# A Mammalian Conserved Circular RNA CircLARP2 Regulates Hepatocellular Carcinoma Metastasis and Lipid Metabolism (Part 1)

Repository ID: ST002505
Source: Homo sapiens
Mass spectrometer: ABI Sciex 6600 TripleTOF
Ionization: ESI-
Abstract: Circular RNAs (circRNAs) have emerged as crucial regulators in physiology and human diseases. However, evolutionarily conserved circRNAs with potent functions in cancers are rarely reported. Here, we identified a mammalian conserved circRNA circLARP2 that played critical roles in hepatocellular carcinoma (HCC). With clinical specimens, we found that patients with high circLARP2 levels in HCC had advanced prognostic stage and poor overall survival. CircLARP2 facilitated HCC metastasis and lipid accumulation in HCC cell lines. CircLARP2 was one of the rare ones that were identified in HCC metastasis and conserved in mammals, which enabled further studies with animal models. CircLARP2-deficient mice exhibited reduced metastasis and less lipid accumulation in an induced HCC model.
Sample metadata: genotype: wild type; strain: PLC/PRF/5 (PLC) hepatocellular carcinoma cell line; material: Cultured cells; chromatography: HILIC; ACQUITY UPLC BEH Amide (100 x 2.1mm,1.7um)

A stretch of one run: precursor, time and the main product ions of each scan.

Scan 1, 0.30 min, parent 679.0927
  {679.0919, 1.00}
  {664.0569, 0.17}
  {146.9683, 0.01}
  {665.0530, 0.01}
  {555.9814, 0.01}
  {676.9442, 0.01}

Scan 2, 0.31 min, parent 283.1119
  {283.1084, 1.00}
  {61.9886, 0.25}

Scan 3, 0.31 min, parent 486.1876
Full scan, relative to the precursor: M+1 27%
  {146.9700, 1.00}
  {406.2387, 0.53}
  {283.1202, 0.40}
  {486.1891, 0.40}
  {283.2692, 0.26}
  {231.9362, 0.13}

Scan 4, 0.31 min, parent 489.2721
  {283.1107, 1.00}

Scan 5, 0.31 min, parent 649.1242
  {501.1903, 1.00}
  {283.1131, 0.80}
  {489.2644, 0.60}
  {354.0282, 0.40}
  {395.2155, 0.40}
  {146.9580, 0.20}
  {231.9447, 0.20}
  {380.0366, 0.20}
  {501.1274, 0.20}
  {530.0698, 0.20}

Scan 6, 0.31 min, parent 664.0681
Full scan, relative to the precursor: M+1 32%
  {664.0677, 1.00}
  {661.9837, 0.01}
  {649.1115, 0.01}

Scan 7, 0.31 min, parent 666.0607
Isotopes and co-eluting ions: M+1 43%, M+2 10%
  {666.0571, 1.00}

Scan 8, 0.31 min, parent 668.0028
  {666.0608, 1.00}

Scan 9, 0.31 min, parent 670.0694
  {668.0532, 1.00}
  {666.0427, 0.30}
  {670.0594, 0.27}
  {667.0584, 0.04}

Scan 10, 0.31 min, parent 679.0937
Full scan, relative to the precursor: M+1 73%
  {679.0883, 1.00}
  {668.0714, 0.21}
  {666.0681, 0.06}
  {670.0558, 0.06}
  {670.0885, 0.04}
  {666.0281, 0.03}
  {666.1043, 0.02}
  {669.0814, 0.02}
  {146.9614, 0.01}
  {555.9880, 0.01}
  {635.0865, 0.01}
  {664.0424, 0.01}
  {665.9266, 0.01}
  {665.9991, 0.01}
  {667.0548, 0.01}
  {670.1031, 0.01}
  {671.0710, 0.01}

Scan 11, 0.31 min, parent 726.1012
  {726.1000, 1.00}
  {679.0846, 0.44}
  {668.0532, 0.18}
  {666.0571, 0.09}
  {670.1031, 0.09}
  {146.9632, 0.04}
  {666.0136, 0.04}
  {666.0753, 0.04}
  {670.0449, 0.04}
  {679.1285, 0.04}
  {680.0479, 0.04}
  {680.0846, 0.04}

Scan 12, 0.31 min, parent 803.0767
  {803.0678, 1.00}
  {679.0956, 0.16}
  {726.0886, 0.16}
  {668.0532, 0.11}
  {679.0699, 0.11}
  {726.0621, 0.11}
  {726.1303, 0.11}
  {238.1813, 0.05}
  {604.7703, 0.05}
